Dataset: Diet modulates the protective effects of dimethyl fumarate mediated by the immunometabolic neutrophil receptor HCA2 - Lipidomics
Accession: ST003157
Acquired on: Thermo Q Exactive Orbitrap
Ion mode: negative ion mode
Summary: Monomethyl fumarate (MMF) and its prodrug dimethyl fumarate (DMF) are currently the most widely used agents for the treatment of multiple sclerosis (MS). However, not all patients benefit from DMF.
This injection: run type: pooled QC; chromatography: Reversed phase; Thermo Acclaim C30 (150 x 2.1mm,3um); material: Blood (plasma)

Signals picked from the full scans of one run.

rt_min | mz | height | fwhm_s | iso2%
14.80 | 667.515 | 2.3e5 | 164 | -
14.80 | 2823.936 | 2.1e5 | 17 | -
14.80 | 1681.320 | 2.1e5 | 14 | -
14.80 | 987.632 | 2.0e5 | 20 | -
14.80 | 1885.274 | 1.9e5 | 14 | -
14.80 | 686.423 | 1.9e5 | 10 | -
14.80 | 802.563 | 1.8e5 | 105 | -
14.80 | 1156.669 | 1.4e5 | 17 | -
14.80 | 1755.323 | 1.4e5 | 13 | -
14.80 | 1797.298 | 1.3e5 | 20 | -
14.80 | 788.620 | 1.2e5 | 27 | -
14.80 | 1866.283 | 9.7e4 | 20 | -
14.87 | 742.540 | 7.8e5 | 13 | -
14.87 | 1645.119 | 7.0e5 | 13 | -
14.87 | 1645.619 | 6.7e5 | 13 | -
14.87 | 794.650 | 5.6e5 | 17 | -
14.87 | 960.705 | 4.9e5 | 13 | -
14.87 | 1204.282 | 4.2e5 | 13 | -
14.87 | 361.163 | 4.1e5 | 32 | -
14.87 | 1679.611 | 3.7e5 | 13 | -
14.87 | 1239.279 | 3.4e5 | 13 | -
14.87 | 1272.774 | 3.3e5 | 13 | -
14.87 | 2363.559 | 3.1e5 | 13 | -
14.87 | 696.615 | 2.7e5 | 13 | -
14.87 | 650.610 | 2.7e5 | 13 | -
14.87 | 1713.109 | 2.5e5 | 13 | -
14.87 | 846.659 | 2.1e5 | 13 | -
14.87 | 942.653 | 2.1e5 | 23 | -
14.87 | 1207.568 | 1.1e5 | 22 | -
14.87 | 1055.623 | 1.1e5 | 20 | -
14.87 | 1009.625 | 9.2e4 | 17 | -
14.93 | 806.608 | 7.5e5 | 21 | -
14.93 | 618.584 | 6.2e5 | 10 | -
14.93 | 665.592 | 4.5e5 | 10 | -
14.93 | 1618.876 | 4.0e5 | 19 | 43
14.93 | 1466.908 | 3.8e5 | 10 | -
14.93 | 798.564 | 3.0e5 | 10 | -
14.93 | 1010.638 | 1.8e5 | 23 | -
14.93 | 708.614 | 1.4e5 | 13 | -
14.93 | 1053.612 | 1.3e5 | 33 | -
